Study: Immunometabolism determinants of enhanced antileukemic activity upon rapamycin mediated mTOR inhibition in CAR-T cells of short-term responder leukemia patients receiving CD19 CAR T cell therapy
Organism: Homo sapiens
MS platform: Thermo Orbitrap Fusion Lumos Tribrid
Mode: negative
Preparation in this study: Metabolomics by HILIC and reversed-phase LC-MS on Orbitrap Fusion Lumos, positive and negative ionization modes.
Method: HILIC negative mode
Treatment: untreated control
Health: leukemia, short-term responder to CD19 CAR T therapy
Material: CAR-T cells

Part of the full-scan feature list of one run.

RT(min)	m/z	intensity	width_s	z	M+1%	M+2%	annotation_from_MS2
0.91	421.2268	9.1e5	3	1	21	-
0.93	337.2055	1.5e6	3	1	19	-
0.93	187.0071	1.3e6	3	1	9	5
0.94	158.9391	1.1e7	3	-	-	-
0.94	473.2825	2.8e6	3	1	28	5	C28H42O4P-
0.95	265.1478	8.9e6	3	1	13	4
0.95	465.3043	3.2e6	3	1	31	2
0.95	309.1736	2.5e6	3	1	13	-
0.95	155.0018	1.9e6	9	-	-	-
0.96	381.2315	1.6e6	3	1	18	-
0.97	353.2003	2.4e6	3	1	16	4
0.99	165.0409	6.7e6	6	1	4	7
0.99	149.0096	1.5e6	6	1	4	8
0.99	73.0295	8.1e5	14	-	-	-
0.99	166.0404	6.4e5	7	1	7	-
0.99	93.0014	5.9e5	5	-	-	-
1.00	695.3116	3.0e7	5	1	38	9
1.00	678.2972	1.2e6	5	1	33	7
1.00	77.2575	8.4e5	4	-	-	-
1.01	397.2265	1.4e6	4	1	19	-
1.04	339.1999	1.0e7	4	1	21	4
1.04	233.1547	1.2e6	4	1	15	-
1.04	698.2867	8.7e5	5	1	27	-
1.04	441.2529	8.6e5	3	1	23	33
1.04	371.0659	6.3e5	5	1	23	14
1.05	325.1843	3.3e7	3	1	20	4
1.05	313.0785	4.9e6	7	1	19	13
1.05	297.0472	2.4e6	6	1	17	12
1.05	671.2683	2.3e6	3	1	33	34
1.05	91.0221	1.6e6	7	-	-	-
1.05	373.0452	1.3e6	4	1	29	16
1.05	119.0349	1.3e6	64	-	-	-
1.05	583.1872	1.1e6	3	1	35	-
1.05	741.3544	7.8e5	4	1	41	-
1.05	485.2790	6.6e5	3	1	21	-
1.06	311.1687	3.7e7	4	1	19	4	C17H27O3S-
1.07	297.1529	1.6e7	4	1	17	4
1.07	653.3021	1.0e6	4	-	-	-
1.07	535.1871	6.4e5	4	1	28	-
1.08	239.0597	3.5e7	3	-	-	-
1.08	223.0284	2.4e7	3	-	-	-
1.08	112.9857	1.3e7	27	1	2	-	C2F3O2-
1.08	240.0595	4.7e6	3	1	8	7
1.08	241.0566	3.6e6	3	-	-	-
1.08	224.0280	3.2e6	3	1	8	7
1.08	225.0253	2.5e6	3	-	-	-
1.08	89.0244	1.2e6	62	-	-	-	C3H5O3-
1.08	473.3850	1.2e6	4	1	30	-
1.08	395.3894	6.5e5	3	1	31	-
1.08	395.2440	6.1e5	4	1	27	-
1.08	91.0302	5.9e5	3	-	-	-
1.09	445.3536	2.1e6	3	1	26	-
1.09	367.3581	1.8e6	3	1	29	-
1.09	393.3739	1.2e6	3	1	23	-
1.10	417.3222	1.9e8	5	1	26	4	C23H45O6-
1.10	400.3068	1.7e7	3	1	24	3
1.10	393.2779	5.4e6	7	-	-	-
1.10	365.3425	4.1e6	3	1	28	-	C24H45O2-
1.10	339.3269	1.6e6	3	1	25	-
1.10	403.3067	1.1e6	5	1	28	-
1.10	273.1271	8.7e5	6	2	33	-
1.10	526.2604	8.0e5	5	1	43	-
1.11	251.0959	6.1e6	5	1	11	4	C10H19O5S-
1.11	311.2956	2.5e6	3	1	21	-
1.11	337.3114	1.5e6	3	1	26	-
1.11	289.9923	6.9e5	88	-	-	-
1.12	283.2641	1.3e8	3	1	20	2	C18H35O2-
1.12	641.5731	4.1e6	3	1	42	10
1.12	309.2800	2.3e6	3	1	24	-
1.12	305.2486	1.9e6	3	1	20	-
1.12	117.9287	1.8e6	17	-	-	-
1.12	331.2643	1.6e6	3	1	23	-
1.12	307.2644	1.2e6	3	1	27	-
1.12	195.1027	8.9e5	5	-	-	-
1.12	239.1289	7.3e5	3	1	19	-
1.13	255.2329	8.3e7	3	1	17	2	C16H31O2-
1.13	389.2909	2.7e7	4	1	22	3
1.13	281.2487	1.9e7	3	1	19	4
1.13	303.2330	4.7e6	3	1	21	-
1.13	613.5417	3.8e6	3	1	36	10	C37H73O6-
1.13	279.2330	2.9e6	3	1	20	-
1.13	327.2331	2.7e6	3	1	22	-
1.13	269.2486	1.7e6	3	1	19	-
1.13	329.2487	1.6e6	3	1	29	-
1.13	395.2748	1.6e6	7	-	-	-
1.13	394.2810	1.3e6	6	-	-	-
1.13	261.1343	1.2e6	3	1	14	-
1.13	372.2755	1.1e6	4	1	25	-
1.13	365.2674	9.4e5	4	1	24	-
1.13	639.5577	6.1e5	3	-	-	-
1.13	291.1998	6.0e5	4	1	14	-
1.13	158.9391	1.5e7	11	-	-	-
1.13	301.2173	2.2e6	3	1	19	-	C20H29O2-
1.13	253.2174	1.3e6	3	1	20	38
1.13	413.1974	1.1e6	5	1	28	-
1.13	365.2464	1.1e6	3	1	17	28
1.13	227.2017	9.3e5	3	1	14	-
1.13	171.1027	8.4e5	4	1	9	-
1.13	669.1645	7.4e5	3	1	31	-
1.13	289.9989	6.5e5	86	-	-	-
1.14	287.9942	3.6e7	402	-	-	-
1.14	431.3014	4.5e6	3	1	25	-	C23H43O7-
1.14	239.0925	2.2e6	3	1	12	-
1.14	285.9999	1.9e6	401	1	10	-
1.14	151.1129	1.2e6	3	1	9	-
1.14	353.1525	8.4e5	4	1	20	-
1.14	337.2363	8.3e5	3	1	18	-
1.14	211.0976	6.9e5	4	-	-	-
1.15	473.2180	7.2e6	4	1	26	5
1.15	165.0409	4.8e6	3	1	3	-
1.15	297.2435	2.8e6	3	1	19	-
1.15	446.1504	2.6e6	3	1	21	-
1.15	653.3020	2.3e6	3	1	40	8
1.15	299.2016	1.4e6	3	1	24	-
1.15	119.0350	1.3e6	405	1	7	-
1.15	225.0620	1.3e6	3	-	-	-
1.15	277.1820	8.9e5	4	1	16	-
1.15	149.0096	6.4e5	3	-	-	-
1.16	116.9286	1.9e7	10	-	-	-
1.16	117.9287	2.2e6	3	1	8	-
1.16	269.2122	1.4e6	3	1	18	-
1.16	172.9579	9.5e5	3	-	-	-
1.16	138.0197	8.3e5	3	-	-	-
1.16	449.1742	6.2e5	2	-	-	-
1.17	158.9391	1.9e7	3	1	2	2
1.17	182.9886	6.9e6	69	1	3	-	C3HF6O2-
1.17	433.3170	3.6e6	3	1	23	-
1.17	159.9393	2.1e6	12	1	11	-
1.17	299.2591	1.6e6	3	1	19	-
1.17	155.0018	1.3e6	5	-	-	-
1.17	156.9447	9.7e5	12	-	-	-
1.17	114.9341	9.3e5	5	-	-	-
1.17	461.3485	9.3e5	3	1	31	-
1.17	99.9258	8.7e5	42	-	-	-
1.17	118.9269	6.0e5	10	-	-	-
1.18	445.1996	1.0e7	3	1	23	4
1.18	421.1553	2.2e6	2	-	-	-
1.18	271.2278	9.5e5	4	1	20	-
1.18	448.1744	8.2e5	2	-	-	-
1.18	385.1786	7.6e5	4	1	20	-
1.18	428.1844	7.2e5	3	-	-	-
1.18	134.8947	6.5e5	3	-	-	-
1.18	423.1524	6.1e5	2	-	-	-
1.19	293.1758	1.5e7	4	1	18	2	C17H25O4-
1.19	309.1708	2.5e6	3	1	17	-	C17H25O5-
1.19	355.1680	1.5e6	4	1	30	-
1.19	121.0295	9.8e5	4	-	-	-
1.20	236.1054	3.7e6	3	1	11	-
1.20	221.1547	2.8e6	3	1	15	-
1.20	401.0408	1.5e6	2	1	13	-
1.20	491.3590	1.4e6	2	1	28	-	C26H51O8-
1.20	85.0044	1.0e6	13	-	-	-	C2HN2O2-
1.20	747.5180	8.3e5	3	-	-	-
1.20	299.0264	8.0e5	4	1	23	14
1.20	220.1469	7.4e5	3	-	-	-
1.20	149.0608	6.4e5	5	-	-	-
1.20	242.1762	6.3e5	4	-	-	-
1.21	722.5137	1.6e6	4	1	48	29	C41H74NO7P [M-H]-
1.21	748.5278	1.4e6	4	1	48	-	C43H75NO7P-
1.21	750.5440	1.3e6	4	1	49	27
1.21	766.5396	1.1e6	5	1	48	28
1.21	73.0295	9.6e5	98	-	-	-
1.21	93.0095	9.1e5	4	-	-	-	C4HN2O-
1.21	132.9235	7.3e5	4	-	-	-
1.21	746.5134	6.4e5	4	-	-	-
1.24	742.5399	6.4e5	6	1	46	-
1.26	341.9661	7.2e5	6	-	-	-
1.29	101.9338	6.3e5	6	1	8	-
1.30	100.9337	5.5e6	9	-	-	-
1.30	130.9442	4.2e6	9	1	1	3
1.30	115.9208	2.3e6	9	-	-	-
1.30	132.9235	1.1e6	8	-	-	-
1.31	134.0473	8.5e5	18	1	6	-
1.32	93.0095	6.8e5	3	1	5	-	C4HN2O-
1.35	242.1762	7.7e5	6	1	15	-
1.35	761.5823	6.1e5	5	1	50	-
1.37	155.0018	1.9e6	6	-	-	-
1.37	179.0382	7.5e5	20	-	-	-	C6H11O4S-
1.38	119.0170	1.4e6	22	1	4	4
1.39	155.0018	2.0e6	2	-	-	-
1.39	85.0044	1.8e6	9	1	2	-	C2HN2O2-
1.39	93.0095	1.3e6	6	1	6	-	C4HN2O-
1.39	117.9287	9.1e5	10	-	-	-
1.44	99.0201	6.1e5	6	-	-	-	C3H3N2O2-
1.47	158.9391	6.5e6	9	-	-	-
1.48	311.1687	1.5e6	250	-	-	-	C17H27O3S-
1.48	199.0071	7.9e5	5	1	10	-
1.49	155.0018	1.9e6	7	-	-	-
1.49	93.0095	9.7e5	4	-	-	-	C4HN2O-
1.50	283.2643	8.9e6	20	1	20	-
1.50	325.1844	1.7e6	251	-	-	-	C18H29O3S-
1.51	255.2330	5.2e6	19	1	17	1
1.51	117.9287	1.2e6	25	-	-	-
1.55	185.0278	6.7e5	14	1	10	-	C8H9O3S-
1.58	158.9391	7.7e6	9	-	-	-
1.59	293.1757	5.1e6	5	1	19	2	C17H25O4-
1.59	236.1054	1.2e6	4	1	12	-
1.59	171.1027	1.2e6	5	1	10	-
1.59	221.1547	9.2e5	5	1	14	-
1.59	356.1715	7.5e5	5	1	20	-	C17H26NO7-
1.60	182.9886	6.1e6	351	1	3	-	C3HF6O2-
1.61	112.9857	1.4e7	36	-	-	-	C2F3O2-
1.61	245.9838	5.9e5	118	-	-	-
1.71	146.9660	2.9e6	14	-	-	-
1.73	161.9136	1.7e6	12	-	-	-
1.75	134.8947	7.1e5	11	-	-	-
1.78	290.9687	1.1e6	20	-	-	-
1.84	242.1762	3.1e6	5	1	13	1
1.85	155.0018	1.7e6	16	-	-	-
1.85	129.0557	1.3e6	7	-	-	-
1.91	87.0088	6.0e5	40	-	-	-	C3H3O3-
1.92	112.9857	1.2e7	8	-	-	-	C2F3O2-
1.92	155.0018	1.8e6	4	-	-	-
1.92	129.0557	1.4e6	4	-	-	-
1.98	132.0762	2.4e6	7	-	-	-
2.00	116.9286	1.0e7	3	-	-	-
2.05	112.9856	1.2e7	5	-	-	-	C2F3O2-
2.05	294.1792	6.3e5	334	-	-	-
2.06	288.9957	6.1e6	403	-	-	-
2.06	297.1344	1.7e6	10	1	16	2	C15H21O6-
2.06	221.1547	6.9e5	336	-	-	-	C14H21O2-
2.08	155.0018	1.8e6	13	-	-	-
2.11	112.9856	1.2e7	2	-	-	-	C2F3O2-
2.12	158.9391	1.0e7	28	-	-	-
2.12	129.0557	2.1e6	14	-	-	-
2.12	141.0169	2.0e6	76	-	-	-	C4H6NaO4-
2.13	116.9286	1.1e7	3	-	-	-
2.15	159.9392	1.2e6	29	-	-	-
2.16	117.9287	1.3e6	14	-	-	-
2.17	155.0018	1.9e6	5	-	-	-
2.18	112.9857	1.2e7	32	-	-	-	C2F3O2-
2.19	119.0170	1.1e6	79	-	-	-
2.21	158.9391	1.0e7	5	1	2	-
2.24	155.0018	1.9e6	5	1	3	-
2.24	129.0557	1.7e6	5	-	-	-
2.26	159.9392	1.2e6	7	-	-	-
2.27	158.9391	1.1e7	5	-	-	-
2.32	158.9391	1.0e7	2	-	-	-
2.32	155.0018	1.8e6	2	-	-	-
2.36	158.9391	1.1e7	4	-	-	-
2.36	102.0098	1.9e6	2	-	-	-
2.36	155.0018	1.8e6	4	-	-	-
2.36	85.0044	1.6e6	3	-	-	-	C2HN2O2-
2.36	117.9287	1.3e6	7	-	-	-
2.36	93.0094	1.0e6	2	-	-	-	C4HN2O-
2.40	129.0557	2.1e6	7	-	-	-
2.42	155.0018	1.8e6	12	-	-	-
2.45	158.9391	1.1e7	11	-	-	-
2.45	117.9287	1.3e6	6	1	9	-
2.46	121.0295	8.0e5	78	-	-	-
2.49	129.0558	2.6e6	6	-	-	-
2.55	111.0201	1.0e6	9	1	6	-
2.59	261.1343	9.4e5	12	1	14	-	C12H21O6-
2.63	117.9287	1.3e6	14	-	-	-
2.65	158.9391	1.0e7	4	-	-	-
2.66	75.0088	9.8e5	48	-	-	-
2.67	129.0557	4.3e6	10	-	-	-
2.69	155.0018	1.7e6	5	-	-	-
2.70	168.0666	1.4e6	17	1	9	-	pyridoxine, C8H11NO3 [M-H]-
2.71	158.9391	1.0e7	6	-	-	-
2.73	129.0557	5.0e6	3	1	7	-
2.75	87.0088	6.8e5	12	-	-	-	C3H3O3-
2.77	155.0018	1.7e6	9	-	-	-
2.80	101.0244	8.6e5	8	-	-	-	C4H5O3-
2.82	158.9391	1.0e7	6	-	-	-
2.83	116.9285	1.1e7	85	-	-	-
2.84	114.9341	6.1e5	142	-	-	-
2.85	112.9857	1.2e7	33	-	-	-
2.85	119.9761	1.2e6	18	-	-	-
2.85	101.0245	8.5e5	6	-	-	-	C4H5O3-
2.86	117.9287	1.3e6	6	-	-	-
2.91	158.9391	1.0e7	23	-	-	-
2.93	134.8947	7.4e5	18	-	-	-
2.96	101.0244	6.6e5	19	-	-	-	C4H5O3-
2.96	80.9168	3.6e6	4	-	-	-
2.97	78.9189	2.8e6	3	-	-	-
2.99	131.0350	1.0e6	13	-	-	-
3.04	141.0169	1.6e6	2	-	-	-
3.05	80.9168	1.0e7	5	-	-	-
3.05	122.9758	1.4e6	12	-	-	-	C2H3O4S-
3.06	78.9190	7.2e6	4	-	-	-
3.06	115.0401	8.0e5	27	1	6	-
3.09	122.9757	1.9e6	3	-	-	-	C2H3O4S-
3.16	80.9169	1.2e7	2	-	-	-
3.19	80.9168	1.3e7	4	-	-	-
3.20	169.8496	6.2e5	25	-	-	-
3.25	80.9169	1.3e7	2	-	-	-
3.25	78.9190	1.2e7	2	-	-	-
3.25	178.8442	7.4e5	19	-	-	-
3.27	78.9189	1.2e7	6	-	-	-
3.27	180.8421	7.8e5	19	-	-	-
3.27	222.7648	7.4e5	21	-	-	-
3.28	80.9168	1.3e7	3	-	-	-
3.30	115.0401	6.5e5	14	-	-	-
3.33	80.9169	1.0e7	2	-	-	-
3.34	80.9168	9.9e6	6	-	-	-
3.34	158.9391	9.3e6	6	-	-	-
3.38	131.0350	1.5e6	22	-	-	-
3.39	353.0490	3.4e6	29	1	20	4
3.42	122.9758	4.8e6	4	-	-	-	C2H3O4S-
3.45	85.0295	6.5e5	59	-	-	-
3.49	213.0171	1.1e6	63	-	-	-
3.49	177.0405	9.1e5	63	-	-	-
3.50	112.9857	1.1e7	14	-	-	-
3.52	113.0244	2.5e6	37	1	6	-
3.52	119.0170	1.0e6	38	-	-	-
3.53	155.0018	1.5e6	31	-	-	-
3.54	112.9857	1.1e7	12	-	-	-
3.54	158.9391	9.9e6	50	-	-	-
3.54	122.9758	6.3e6	3	-	-	-	C2H3O4S-
3.54	87.0088	1.8e6	65	-	-	-	C3H3O3-
3.54	141.0169	1.7e6	16	-	-	-
3.54	131.0350	1.5e6	13	-	-	-
3.54	89.0244	1.2e6	238	-	-	-	C3H5O3-
3.54	149.0456	6.7e5	58	-	-	-
3.55	129.0557	1.4e6	13	-	-	-
3.59	155.0018	1.4e6	3	-	-	-
3.64	131.0350	1.4e6	17	-	-	-
3.64	129.0557	1.4e6	3	-	-	-
3.66	117.9287	1.1e6	116	-	-	-
3.75	112.9857	1.1e7	6	-	-	-
3.81	155.0018	1.5e6	16	-	-	-
3.84	92.0587	1.6e6	53	-	-	-
3.84	102.0098	8.4e5	3	-	-	-
3.90	164.0434	9.8e6	53	1	9	-
3.91	129.0557	1.5e6	17	-	-	-
3.92	122.0840	3.3e6	4	-	-	-
3.94	116.9286	9.4e6	2	-	-	-
3.94	122.9758	8.9e6	2	-	-	-	C2H3O4S-
4.01	112.9857	1.1e7	15	-	-	-	C2F3O2-
4.01	122.0840	3.9e6	3	-	-	-
4.01	129.0557	1.8e6	5	-	-	-
4.01	155.0018	1.6e6	16	-	-	-
4.07	119.0170	9.4e5	15	-	-	-
4.09	112.9857	1.1e7	2	-	-	-	C2F3O2-
4.13	122.9758	9.2e6	2	-	-	-	C2H3O4S-
4.13	116.9286	8.5e6	2	-	-	-
4.14	112.9856	1.1e7	3	-	-	-	C2F3O2-
4.17	129.0557	2.0e6	16	1	8	-
4.18	122.0840	4.3e6	10	-	-	-
4.19	94.9808	9.5e5	64	-	-	-	CH3O3S-
4.28	122.0840	4.3e6	5	-	-	-
4.31	158.9391	8.9e6	8	-	-	-
4.31	129.0557	1.8e6	17	-	-	-
4.31	155.0018	1.6e6	6	-	-	-
4.33	122.0841	4.3e6	3	-	-	-
4.40	122.0841	4.3e6	3	-	-	-
4.41	112.9857	1.1e7	17	-	-	-	C2F3O2-
4.41	102.0098	8.6e5	4	-	-	-
4.49	112.9856	1.1e7	5	-	-	-	C2F3O2-
4.49	141.0169	1.7e6	151	-	-	-	C4H6NaO4-
4.53	122.0840	4.5e6	13	-	-	-
4.54	112.9857	1.1e7	81	-	-	-	C2F3O2-
4.54	119.0170	1.0e6	31	-	-	-
4.56	122.0841	4.0e6	3	-	-	-
4.58	158.9391	8.2e6	3	-	-	-
4.58	122.0840	4.4e6	3	-	-	-
4.58	155.0018	1.6e6	3	-	-	-
4.67	158.9391	8.0e6	7	-	-	-
4.73	122.9758	1.2e7	3	-	-	-	C2H3O4S-
4.73	116.9286	7.3e6	3	-	-	-
4.73	119.0170	1.0e6	11	-	-	-
4.77	158.9391	7.5e6	3	-	-	-
4.92	116.9287	6.7e6	4	-	-	-
4.93	155.0018	1.4e6	6	-	-	-
4.99	122.0841	4.3e6	6	-	-	-
5.02	181.0718	9.4e5	16	-	-	-
5.05	155.0018	1.4e6	6	-	-	-
5.07	122.0841	4.3e6	6	-	-	-
5.26	178.0510	1.8e6	32	-	-	-	4-Acetamidobenzoic acid, C9H9NO3 [M-H]-
5.28	87.0088	6.0e5	14	1	7	-	C3H3O3-
5.29	94.9808	1.4e6	140	-	-	-	CH3O3S-
5.39	79.9574	1.1e6	141	-	-	-
5.41	112.0517	1.1e6	22	-	-	-
5.41	243.0622	7.4e5	17	1	10	-
5.47	122.9757	1.8e7	101	-	-	-	C2H3O4S-
5.47	115.0401	6.0e5	29	-	-	-
5.54	722.5144	6.1e5	16	1	45	-	C41H74NO7P [M-H]-
5.57	124.9715	8.4e5	130	-	-	-
5.59	122.0841	8.3e6	44	-	-	-
5.62	119.0170	8.1e5	8	-	-	-
5.62	87.0088	6.3e5	2	-	-	-	C3H3O3-
5.67	135.0312	3.3e6	19	1	5	1	C5H3N4O-
5.81	140.9863	8.3e5	142	-	-	-	C2H5O5S-
5.92	766.5405	6.1e5	16	-	-	-
6.05	112.9857	1.1e7	33	-	-	-	C2F3O2-
6.11	158.9391	6.2e6	34	-	-	-
6.11	155.0018	1.6e6	61	-	-	-
6.11	119.0170	9.9e5	30	-	-	-
6.16	158.9391	6.0e6	3	-	-	-
6.22	158.9391	6.1e6	17	-	-	-
6.27	155.0018	1.6e6	20	-	-	-
6.39	87.0088	4.8e6	4	-	-	-	C3H3O3-
6.47	155.0018	1.6e6	10	-	-	-
6.47	141.0170	1.4e6	5	-	-	-
6.48	158.9391	6.1e6	8	-	-	-
6.50	112.9857	1.1e7	28	-	-	-	C2F3O2-
6.50	87.0088	5.9e6	7	-	-	-	C3H3O3-
6.56	141.0170	1.4e6	3	-	-	-
6.60	87.0088	5.8e6	5	-	-	-	C3H3O3-
